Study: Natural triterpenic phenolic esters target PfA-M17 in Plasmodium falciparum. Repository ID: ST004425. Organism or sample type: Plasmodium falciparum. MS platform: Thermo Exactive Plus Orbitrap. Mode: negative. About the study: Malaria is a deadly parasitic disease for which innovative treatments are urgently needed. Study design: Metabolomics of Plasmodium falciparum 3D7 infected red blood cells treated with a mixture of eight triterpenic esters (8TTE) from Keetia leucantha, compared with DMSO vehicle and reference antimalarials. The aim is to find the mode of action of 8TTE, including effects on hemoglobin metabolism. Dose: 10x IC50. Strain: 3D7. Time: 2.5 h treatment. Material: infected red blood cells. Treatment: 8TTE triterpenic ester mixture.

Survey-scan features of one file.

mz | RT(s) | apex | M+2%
258.170 | 1095 | 1.5e7 | -
272.149 | 1095 | 1.1e7 | -
258.133 | 1096 | 1.4e7 | -
495.415 | 1097 | 6.7e6 | 5
270.170 | 1097 | 1.0e8 | 1
296.185 | 1097 | 3.7e7 | 1
300.253 | 1098 | 9.2e6 | 1
301.175 | 1099 | 5.9e6 | -
437.300 | 1099 | 5.7e6 | -
282.170 | 1101 | 6.5e6 | -
453.295 | 1104 | 7.9e6 | 4
359.290 | 1104 | 6.4e6 | -
298.201 | 1106 | 1.1e8 | 1
286.165 | 1106 | 9.0e6 | 2
597.409 | 1106 | 7.2e6 | 7
314.196 | 1106 | 5.4e6 | -
359.253 | 1107 | 2.0e7 | 2
270.206 | 1109 | 5.3e6 | -
343.258 | 1110 | 7.0e6 | -
258.170 | 1111 | 7.7e6 | -
268.154 | 1111 | 5.3e6 | -
509.357 | 1112 | 1.1e7 | 5
282.206 | 1112 | 4.7e7 | 1
342.227 | 1112 | 2.9e7 | 2
264.196 | 1113 | 1.6e7 | -
280.191 | 1114 | 2.8e7 | 2
256.154 | 1114 | 6.2e6 | -
300.216 | 1115 | 1.9e7 | 1
302.196 | 1115 | 1.1e7 | -
329.243 | 1117 | 4.3e6 | -
330.191 | 1118 | 4.9e6 | -
272.185 | 1119 | 2.4e7 | -
342.300 | 1119 | 1.0e7 | -
489.352 | 1119 | 1.3e7 | 4
372.274 | 1120 | 2.4e7 | 2
254.175 | 1120 | 5.1e6 | -
473.321 | 1120 | 6.8e6 | 3
306.190 | 1121 | 1.0e8 | 1
388.269 | 1121 | 7.6e7 | 2
354.263 | 1121 | 1.5e7 | 2
282.146 | 1121 | 5.5e6 | 31
487.337 | 1121 | 1.6e7 | 4
370.258 | 1121 | 6.0e6 | -
420.274 | 1123 | 6.7e6 | -
296.185 | 1124 | 1.2e8 | 1
278.175 | 1124 | 8.2e6 | -
543.362 | 1124 | 6.8e6 | 6
338.196 | 1124 | 8.1e6 | -
284.222 | 1125 | 1.3e7 | -
593.378 | 1125 | 6.5e6 | 6
343.258 | 1128 | 8.6e6 | -
298.273 | 1130 | 9.0e6 | -
326.196 | 1131 | 4.8e6 | -
360.237 | 1132 | 5.2e6 | -
316.211 | 1133 | 2.2e7 | -
255.207 | 1133 | 5.4e6 | -
342.300 | 1133 | 4.4e6 | -
327.227 | 1133 | 4.2e6 | -
376.232 | 1133 | 6.7e6 | -
300.180 | 1134 | 5.0e6 | -
328.211 | 1135 | 1.6e7 | -
315.227 | 1135 | 1.3e7 | -
268.190 | 1135 | 9.7e6 | -
511.373 | 1135 | 6.9e6 | 5
485.357 | 1135 | 5.4e6 | -
310.201 | 1135 | 8.6e7 | 1
553.383 | 1135 | 8.4e6 | 5
302.196 | 1135 | 8.2e6 | 11
579.399 | 1135 | 4.6e6 | 5
621.409 | 1136 | 4.2e6 | 8
385.269 | 1140 | 5.9e6 | -
341.243 | 1140 | 4.6e6 | -
328.284 | 1140 | 4.4e6 | -
281.175 | 1141 | 5.4e6 | -
312.289 | 1142 | 2.7e7 | 2
326.196 | 1143 | 1.1e7 | -
254.175 | 1143 | 1.0e7 | -
288.180 | 1145 | 1.2e7 | -
339.300 | 1145 | 6.2e6 | -
354.227 | 1146 | 3.6e7 | 2
280.190 | 1146 | 2.1e7 | 1
399.321 | 1146 | 1.6e7 | 3
395.289 | 1146 | 5.5e6 | -
326.232 | 1146 | 3.5e7 | 2
256.191 | 1146 | 1.2e7 | -
266.211 | 1146 | 1.0e7 | -
311.204 | 1146 | 5.5e6 | -
266.175 | 1147 | 6.0e6 | -
316.211 | 1148 | 3.6e7 | 1
284.185 | 1148 | 1.7e7 | -
340.211 | 1148 | 1.6e7 | -
376.232 | 1148 | 8.3e6 | -
359.253 | 1148 | 1.1e7 | -
286.201 | 1149 | 7.5e6 | -
613.404 | 1149 | 5.0e6 | 7
296.185 | 1150 | 1.0e8 | 1
416.020 | 1150 | 1.2e7 | 5
295.201 | 1150 | 6.4e6 | -
593.378 | 1150 | 4.5e6 | -
369.237 | 1152 | 4.6e7 | 2
342.299 | 1152 | 8.9e6 | -
309.217 | 1152 | 5.5e6 | -
346.221 | 1152 | 5.1e6 | -
343.258 | 1153 | 1.2e8 | 2
312.289 | 1153 | 5.4e7 | 2
283.238 | 1153 | 1.3e7 | -
319.214 | 1153 | 5.3e6 | 33
330.227 | 1153 | 4.6e6 | -
278.175 | 1153 | 4.2e6 | -
284.222 | 1153 | 9.0e6 | -
297.217 | 1153 | 7.8e6 | -
374.306 | 1153 | 7.5e6 | -
357.238 | 1153 | 5.7e6 | -
312.180 | 1154 | 4.9e7 | 1
353.243 | 1154 | 1.5e7 | -
348.263 | 1155 | 1.5e7 | -
373.269 | 1155 | 4.7e6 | -
314.196 | 1155 | 1.9e7 | -
328.211 | 1155 | 1.7e7 | -
579.399 | 1155 | 5.1e6 | -
636.456 | 1155 | 4.9e6 | -
276.159 | 1155 | 4.4e6 | -
595.393 | 1156 | 1.6e7 | 5
318.182 | 1156 | 2.4e7 | 32
342.227 | 1157 | 1.5e8 | 2
282.206 | 1157 | 6.7e7 | 1
595.502 | 1157 | 1.1e7 | 9
565.419 | 1157 | 6.9e6 | -
370.258 | 1157 | 5.7e6 | -
509.357 | 1157 | 1.0e7 | 5
294.217 | 1157 | 4.6e6 | -
499.373 | 1158 | 9.3e6 | 4
383.253 | 1158 | 9.9e6 | -
539.404 | 1159 | 6.8e6 | -
320.206 | 1160 | 7.1e6 | -
266.211 | 1160 | 5.7e6 | -
360.237 | 1160 | 3.0e7 | 2
256.191 | 1160 | 2.1e7 | -
401.336 | 1160 | 4.7e6 | -
281.222 | 1161 | 1.9e7 | -
341.243 | 1161 | 5.2e7 | -
324.217 | 1162 | 8.6e6 | -
380.242 | 1162 | 7.5e6 | -
265.227 | 1162 | 1.5e7 | -
297.217 | 1162 | 7.8e6 | -
650.472 | 1164 | 6.5e6 | -
388.322 | 1164 | 1.7e7 | 3
653.617 | 1164 | 6.7e6 | 11
367.258 | 1165 | 2.3e8 | 2
326.305 | 1165 | 2.2e8 | 2
595.503 | 1165 | 4.2e6 | -
268.190 | 1165 | 9.6e7 | 1
252.159 | 1165 | 1.4e7 | -
735.524 | 1165 | 1.3e7 | 9
636.456 | 1165 | 5.8e6 | -
667.498 | 1165 | 4.4e6 | -
260.185 | 1166 | 4.5e6 | -
298.201 | 1167 | 4.3e7 | 1
395.289 | 1167 | 1.0e7 | -
325.201 | 1167 | 4.2e6 | -
677.482 | 1168 | 1.1e7 | 9
578.415 | 1168 | 5.5e6 | -
383.253 | 1169 | 9.3e6 | -
608.425 | 1169 | 8.4e6 | 7
335.269 | 1169 | 6.7e6 | -
309.217 | 1169 | 3.5e7 | 1
369.238 | 1169 | 3.4e7 | 6
326.233 | 1169 | 2.2e7 | 2
345.193 | 1169 | 1.1e7 | 32
286.201 | 1170 | 4.4e6 | -
394.258 | 1171 | 5.2e7 | 3
397.305 | 1171 | 5.5e6 | 6
334.237 | 1172 | 6.7e6 | -
385.305 | 1172 | 5.0e6 | -
350.232 | 1172 | 5.0e6 | -
399.321 | 1174 | 3.8e7 | 3
299.232 | 1175 | 1.6e7 | -
270.206 | 1175 | 1.3e7 | -
275.185 | 1175 | 1.0e7 | -
280.191 | 1176 | 5.0e7 | 5
359.253 | 1176 | 2.4e7 | 2
340.211 | 1176 | 9.9e6 | 17
251.151 | 1176 | 8.9e6 | -
382.258 | 1176 | 5.7e6 | -
385.269 | 1176 | 4.2e6 | -
354.227 | 1176 | 1.5e8 | 2
318.183 | 1176 | 1.3e7 | 34
330.182 | 1176 | 1.1e7 | 35
358.258 | 1176 | 4.1e6 | -
282.206 | 1177 | 2.5e8 | 1
370.258 | 1177 | 6.2e6 | -
342.227 | 1178 | 1.8e8 | 2
621.518 | 1178 | 2.0e7 | 8
328.211 | 1178 | 1.1e7 | -
337.285 | 1178 | 7.4e6 | -
352.248 | 1178 | 4.8e6 | -
609.518 | 1178 | 3.0e7 | 7
525.388 | 1178 | 1.9e7 | 5
330.227 | 1178 | 5.8e6 | -
511.373 | 1178 | 4.3e6 | -
513.388 | 1179 | 3.4e7 | 5
326.305 | 1179 | 2.8e8 | 2
388.322 | 1179 | 2.5e7 | 2
252.159 | 1179 | 7.9e6 | -
475.362 | 1180 | 1.7e7 | 4
557.487 | 1180 | 1.5e7 | 7
653.617 | 1180 | 1.1e7 | 9
387.326 | 1180 | 6.0e6 | 86
461.358 | 1180 | 5.6e6 | -
437.336 | 1180 | 1.7e7 | 3
292.192 | 1180 | 9.2e6 | -
313.248 | 1180 | 5.1e6 | -
381.274 | 1181 | 1.8e7 | 3
277.180 | 1181 | 8.1e6 | -
310.201 | 1181 | 5.0e6 | -
254.211 | 1183 | 1.4e7 | -
409.342 | 1183 | 8.6e6 | 3
439.316 | 1183 | 1.4e7 | 4
341.243 | 1184 | 1.6e7 | 2
281.222 | 1184 | 6.0e6 | -
372.274 | 1185 | 6.7e6 | -
564.435 | 1185 | 4.1e6 | -
279.207 | 1185 | 5.6e6 | -
394.258 | 1188 | 7.9e7 | 3
344.243 | 1188 | 1.7e7 | 2
270.206 | 1188 | 9.4e6 | -
316.248 | 1188 | 8.8e6 | -
256.227 | 1188 | 4.2e6 | -
312.217 | 1189 | 4.2e7 | 1
334.237 | 1189 | 5.6e6 | -
370.214 | 1189 | 4.6e6 | 32
397.305 | 1189 | 5.0e6 | -
355.259 | 1190 | 5.5e6 | -
369.274 | 1190 | 4.9e6 | -
360.238 | 1190 | 6.2e7 | 2
332.243 | 1192 | 1.0e7 | -
396.273 | 1192 | 1.0e7 | 3
272.222 | 1192 | 6.9e6 | -
411.284 | 1192 | 1.1e7 | 3
351.264 | 1192 | 6.9e6 | -
252.196 | 1192 | 5.6e6 | -
387.240 | 1192 | 5.4e6 | 30
255.232 | 1193 | 6.5e6 | -
403.258 | 1194 | 5.5e6 | -
395.289 | 1195 | 9.5e6 | -
343.259 | 1196 | 1.9e7 | 2
284.222 | 1196 | 1.4e7 | -
283.238 | 1196 | 7.5e6 | -
323.233 | 1196 | 5.9e6 | -
413.300 | 1197 | 7.8e6 | -
383.254 | 1197 | 5.5e6 | -
332.243 | 1199 | 9.4e6 | -
263.212 | 1199 | 2.4e7 | 1
357.238 | 1199 | 1.3e7 | 2
257.165 | 1200 | 6.3e6 | -
386.290 | 1200 | 4.9e6 | 5
409.305 | 1200 | 4.4e6 | -
335.232 | 1201 | 4.4e6 | -
325.248 | 1201 | 6.6e7 | 2
427.279 | 1201 | 4.7e6 | -
265.227 | 1202 | 2.0e7 | -
371.326 | 1202 | 1.2e7 | 3
279.206 | 1202 | 7.5e6 | -
328.211 | 1203 | 1.1e7 | -
268.190 | 1203 | 6.1e6 | -
299.233 | 1203 | 2.5e7 | 1
335.209 | 1203 | 8.6e6 | 30
352.248 | 1203 | 4.6e6 | -
324.217 | 1204 | 3.1e7 | 1
368.242 | 1204 | 1.2e7 | 2
284.222 | 1204 | 1.5e7 | -
264.196 | 1204 | 6.1e6 | -
425.300 | 1206 | 1.8e7 | 3
351.264 | 1208 | 4.3e7 | 2
292.191 | 1208 | 6.4e6 | -
270.206 | 1210 | 6.1e7 | 1
553.420 | 1210 | 5.5e6 | -
393.274 | 1210 | 4.9e6 | -
332.223 | 1210 | 4.5e6 | -
342.227 | 1210 | 3.9e7 | 2
318.183 | 1210 | 6.7e6 | 32
423.321 | 1211 | 1.2e7 | 4
411.285 | 1212 | 9.5e6 | -
398.253 | 1212 | 5.0e6 | -
326.232 | 1213 | 2.4e8 | 2
266.211 | 1213 | 2.3e7 | 1
533.430 | 1213 | 5.1e6 | -
369.274 | 1214 | 2.4e7 | 3
309.253 | 1214 | 6.3e6 | -
302.232 | 1215 | 5.3e6 | -
359.253 | 1215 | 6.8e7 | 2
299.233 | 1215 | 3.1e7 | 1
463.316 | 1215 | 4.4e6 | -
413.300 | 1216 | 2.4e7 | 3
389.256 | 1216 | 7.9e6 | 29
353.279 | 1216 | 7.2e6 | -
354.263 | 1216 | 7.1e6 | -
409.305 | 1217 | 5.3e6 | 5
397.269 | 1219 | 9.3e6 | -
265.147 | 1219 | 5.3e7 | 5
357.274 | 1220 | 2.9e7 | 2
297.253 | 1220 | 8.3e6 | -
392.243 | 1220 | 7.8e6 | 4
332.222 | 1220 | 5.1e6 | -
346.258 | 1220 | 4.7e6 | -
399.284 | 1221 | 2.8e7 | 2
394.306 | 1221 | 1.0e7 | 3
339.264 | 1221 | 6.8e6 | -
343.259 | 1222 | 8.0e6 | -
368.243 | 1226 | 5.6e6 | -
453.368 | 1227 | 1.1e7 | 4
401.337 | 1227 | 6.8e6 | -
425.337 | 1227 | 4.1e6 | -
344.243 | 1228 | 1.0e7 | 2
425.300 | 1228 | 7.6e6 | 3
365.279 | 1229 | 4.6e6 | -
411.357 | 1230 | 5.3e6 | -
340.248 | 1234 | 3.5e7 | 2
430.279 | 1235 | 4.8e6 | 4
413.300 | 1236 | 2.3e7 | 3
427.279 | 1236 | 5.1e6 | -
353.279 | 1236 | 7.4e6 | -
483.342 | 1236 | 4.3e6 | 5
281.222 | 1237 | 6.1e6 | -
348.253 | 1237 | 4.1e6 | -
371.290 | 1238 | 2.4e7 | 2
412.269 | 1238 | 3.7e7 | 3
385.306 | 1238 | 3.1e7 | 2
325.285 | 1238 | 4.7e6 | -
441.331 | 1239 | 7.0e6 | -
386.290 | 1239 | 5.9e6 | -
284.222 | 1242 | 4.0e7 | 1
430.279 | 1242 | 5.6e6 | -
283.238 | 1244 | 7.9e7 | 1
345.256 | 1245 | 5.2e6 | -
401.300 | 1246 | 6.4e6 | 30
345.274 | 1247 | 3.5e7 | 2
421.306 | 1248 | 8.1e6 | 3
359.254 | 1248 | 6.2e6 | -
281.247 | 1248 | 4.1e6 | -
428.311 | 1251 | 3.4e7 | 3
412.269 | 1251 | 6.1e6 | -
371.290 | 1251 | 9.7e6 | -
270.206 | 1251 | 6.4e6 | -
467.347 | 1253 | 9.0e6 | 4
400.305 | 1257 | 1.1e7 | 3
293.178 | 1258 | 7.8e6 | 5
354.263 | 1259 | 1.0e7 | 2
272.222 | 1260 | 7.9e6 | -
343.295 | 1260 | 4.6e6 | -
296.222 | 1261 | 3.7e7 | 1
453.368 | 1261 | 1.4e7 | 4
283.238 | 1263 | 5.0e6 | -
344.243 | 1263 | 1.8e7 | 2
465.331 | 1263 | 4.3e6 | -
397.305 | 1264 | 2.6e7 | 3
371.290 | 1265 | 5.6e6 | -
401.300 | 1265 | 3.3e7 | 3
341.279 | 1265 | 1.2e7 | 2
377.256 | 1265 | 1.1e7 | 33
411.357 | 1265 | 5.5e6 | -
413.373 | 1266 | 1.6e7 | 3
425.300 | 1267 | 6.2e6 | 4
469.362 | 1267 | 4.9e6 | 4
400.305 | 1271 | 3.7e7 | 3
467.347 | 1272 | 1.8e7 | 4
415.316 | 1272 | 1.3e7 | 3
355.295 | 1273 | 6.7e6 | -
428.347 | 1274 | 9.9e6 | 4
319.226 | 1276 | 4.6e6 | -
374.253 | 1278 | 8.5e6 | -
674.180 | 1279 | 6.8e6 | 9
475.390 | 1279 | 5.0e6 | 3
438.357 | 1279 | 5.0e6 | 4
284.222 | 1280 | 1.3e7 | -
413.373 | 1280 | 3.4e7 | 3
483.342 | 1281 | 7.0e6 | 4
397.305 | 1282 | 5.3e6 | 2
283.238 | 1284 | 1.0e7 | 1
415.316 | 1286 | 1.6e8 | 3
355.295 | 1286 | 6.0e7 | 2
391.272 | 1286 | 3.7e7 | 31
401.300 | 1286 | 5.7e6 | 3
443.347 | 1286 | 4.7e6 | 4
783.690 | 1288 | 1.2e7 | 14
483.378 | 1288 | 9.1e6 | 5
455.383 | 1289 | 5.2e6 | 4
427.388 | 1291 | 1.1e8 | 4
489.406 | 1291 | 1.4e7 | 4
254.248 | 1291 | 6.4e6 | -
413.373 | 1297 | 3.0e7 | 3
483.378 | 1297 | 1.1e7 | 4
413.301 | 1300 | 7.8e6 | 3
438.357 | 1302 | 1.1e7 | 4
415.352 | 1311 | 4.1e6 | 4
427.389 | 1312 | 1.3e8 | 4
489.406 | 1312 | 1.4e7 | 4
254.248 | 1312 | 7.7e6 | 1
855.784 | 1312 | 4.9e6 | 16
397.305 | 1313 | 1.3e7 | 3
415.316 | 1314 | 2.9e7 | 3
355.295 | 1314 | 1.4e7 | 2
391.272 | 1314 | 4.9e6 | 32
400.305 | 1316 | 5.9e6 | 4
396.347 | 1319 | 5.3e6 | 3
438.357 | 1323 | 2.3e7 | 5
411.321 | 1325 | 5.3e6 | 3
473.281 | 1326 | 1.5e7 | 5
345.275 | 1337 | 4.9e6 | 2
411.358 | 1343 | 7.5e6 | 3
